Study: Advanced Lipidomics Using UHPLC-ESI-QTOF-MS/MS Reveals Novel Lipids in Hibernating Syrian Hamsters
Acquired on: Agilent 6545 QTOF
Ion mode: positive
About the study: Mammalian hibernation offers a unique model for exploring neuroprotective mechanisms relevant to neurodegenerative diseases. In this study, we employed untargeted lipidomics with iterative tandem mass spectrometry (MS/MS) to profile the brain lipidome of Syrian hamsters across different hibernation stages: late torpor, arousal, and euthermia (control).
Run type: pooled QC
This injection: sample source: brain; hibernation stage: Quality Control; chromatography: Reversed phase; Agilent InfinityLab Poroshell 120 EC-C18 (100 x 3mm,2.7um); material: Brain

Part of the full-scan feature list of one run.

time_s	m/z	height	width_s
735	653.637	1.5e3	4
735	597.487	1.4e3	4
735	887.737	1.2e3	4
735	783.680	1.1e3	12
735	167.964	8.8e2	63
736	1072.840	5.7e3	4
736	1088.835	5.1e3	4
736	820.618	4.3e3	4
736	842.711	4.1e3	5
736	878.704	3.9e3	6
736	1074.854	3.8e3	5
736	794.603	3.5e3	5
736	841.716	3.3e3	7
736	1048.839	3.3e3	4
736	856.719	3.2e3	5
736	1030.785	2.1e3	6
736	1014.787	1.9e3	4
736	883.733	1.8e3	4
736	816.584	1.8e3	4
736	429.377	1.4e3	77
737	823.712	2.8e3	32
737	607.612	1.3e3	27
737	165.965	1.2e3	89
737	755.640	1.1e3	7
737	202.217	1.1e3	347
737	1087.798	1.0e3	4
737	762.600	1.0e3	7
738	872.765	8.8e3	3
738	1024.841	8.4e3	4
738	818.662	4.5e3	7
738	568.563	2.6e3	11
738	739.624	2.1e3	39
738	876.715	1.8e3	8
738	810.701	1.5e3	12
738	566.566	1.2e3	19
738	1519.958	1.2e3	6
739	866.661	5.8e3	7
739	672.626	5.2e3	4
739	1050.855	3.6e3	6
739	892.676	3.5e3	6
739	589.531	2.8e3	8
739	652.646	2.7e3	41
739	163.968	2.3e3	136
739	863.658	2.1e3	4
740	674.609	6.8e3	4
740	1055.297	4.6e3	4
740	679.563	4.3e3	4
740	1054.296	4.1e3	4
740	682.681	3.6e3	3
740	695.538	3.4e3	5
740	935.722	2.5e3	5
740	848.694	2.5e3	4
740	752.722	2.1e3	5
740	1545.971	9.9e2	5
741	1064.836	4.1e3	4
741	684.626	3.0e3	3
741	991.937	1.3e3	28
742	1090.851	5.0e3	5
742	726.707	3.6e3	5
742	1495.958	2.6e3	5
742	636.632	2.2e3	7
742	1473.973	2.2e3	6
742	809.697	2.0e3	25
742	671.624	1.4e3	12
742	401.348	1.2e3	346
742	1517.939	1.2e3	4
742	724.681	1.2e3	15
742	613.585	1.1e3	7
742	798.681	9.8e2	10
743	1066.849	4.1e3	5
743	1068.865	3.3e3	4
743	101.108	2.7e3	371
743	437.352	2.3e3	29
743	1500.994	1.8e3	5
743	842.697	1.8e3	9
743	1521.972	1.8e3	5
743	896.711	1.7e3	10
743	635.501	1.7e3	6
743	854.731	1.5e3	5
743	430.292	1.5e3	46
743	811.696	1.4e3	5
743	749.640	8.5e2	4
744	808.618	8.1e3	5
744	395.305	7.2e3	42
744	423.336	5.8e3	27
744	619.527	5.6e3	5
744	614.571	5.4e3	5
744	443.305	5.4e3	30
744	425.399	5.3e3	5
744	834.634	4.6e3	5
744	830.601	3.8e3	5
744	1100.870	3.8e3	5
744	1076.869	3.4e3	5
744	818.716	2.8e3	5
744	856.616	2.7e3	5
744	1102.883	2.0e3	4
744	838.736	2.0e3	29
744	415.274	1.6e3	45
744	760.584	1.5e3	43
744	597.488	1.4e3	6
744	854.754	1.3e3	12
744	669.579	1.1e3	9
744	909.785	1.0e3	27
744	895.770	1.0e3	24
744	683.596	8.3e2	8
745	409.321	5.9e3	42
745	1471.959	2.5e3	7
745	1449.975	2.5e3	4
745	676.622	2.2e3	10
745	629.549	2.0e3	4
745	623.503	2.0e3	8
745	681.578	1.6e3	11
745	1036.356	1.4e3	6
746	655.564	5.2e3	6
746	671.537	3.3e3	5
746	884.705	3.1e3	5
746	650.608	2.4e3	6
746	853.739	2.2e3	20
746	957.736	1.8e3	16
746	672.531	1.6e3	15
746	825.724	1.4e3	18
746	769.664	1.4e3	21
746	367.321	1.3e3	5
747	633.581	3.5e3	5
747	1476.995	1.6e3	19
747	607.569	1.5e3	4
747	770.665	1.1e3	8
748	689.547	5.0e3	5
748	851.745	4.5e3	28
748	1129.315	4.3e3	4
748	699.590	3.5e3	5
748	1128.315	3.5e3	4
748	694.637	2.3e3	4
748	709.645	1.8e3	9
748	715.565	1.7e3	5
748	1075.859	1.7e3	8
748	854.717	1.6e3	10
748	445.381	1.5e3	354
748	1547.986	1.2e3	5
748	711.628	1.2e3	20
748	621.628	9.8e2	28
748	880.683	8.8e2	6
748	643.600	8.6e2	5
749	858.695	5.5e3	7
749	1116.867	2.9e3	4
749	692.702	2.8e3	4
749	916.747	2.0e3	7
749	1016.803	1.8e3	5
749	659.595	1.6e3	7
749	696.693	1.6e3	5
749	810.715	1.4e3	24
749	811.714	1.3e3	19
749	611.591	9.4e2	8
749	716.552	8.8e2	178
749	735.660	8.0e2	5
750	637.624	7.4e3	24
750	1050.856	7.1e3	5
750	1026.855	4.6e3	4
750	734.713	4.0e3	4
750	666.686	3.2e3	4
750	1024.841	2.8e3	4
750	992.803	2.0e3	4
750	1475.988	1.9e3	20
750	1078.885	1.9e3	10
750	746.566	1.8e3	5
750	1497.972	1.7e3	19
750	579.576	1.6e3	40
750	693.650	1.5e3	7
750	763.641	1.4e3	9
750	635.600	1.1e3	7
750	766.733	9.7e2	4
750	1520.959	8.2e2	5
751	652.629	4.4e3	5
751	657.580	4.2e3	6
751	771.641	3.6e3	6
751	631.563	3.4e3	5
751	849.678	2.9e3	4
751	650.645	2.3e3	4
751	626.608	2.2e3	4
751	1523.990	2.2e3	4
751	740.723	1.9e3	5
751	649.517	1.5e3	16
751	682.672	1.1e3	18
751	923.800	1.0e3	15
751	712.683	9.8e2	6
751	869.751	9.3e2	11
752	669.618	4.2e3	11
752	1111.375	2.3e3	4
752	1502.004	2.1e3	8
752	684.615	2.0e3	8
752	628.588	1.8e3	6
752	1109.375	1.7e3	6
752	861.674	1.6e3	4
752	627.606	1.5e3	4
752	633.542	1.5e3	5
752	1069.348	1.4e3	6
752	971.750	1.2e3	16
752	1068.347	1.1e3	4
752	439.414	1.1e3	4
752	227.175	9.5e2	160
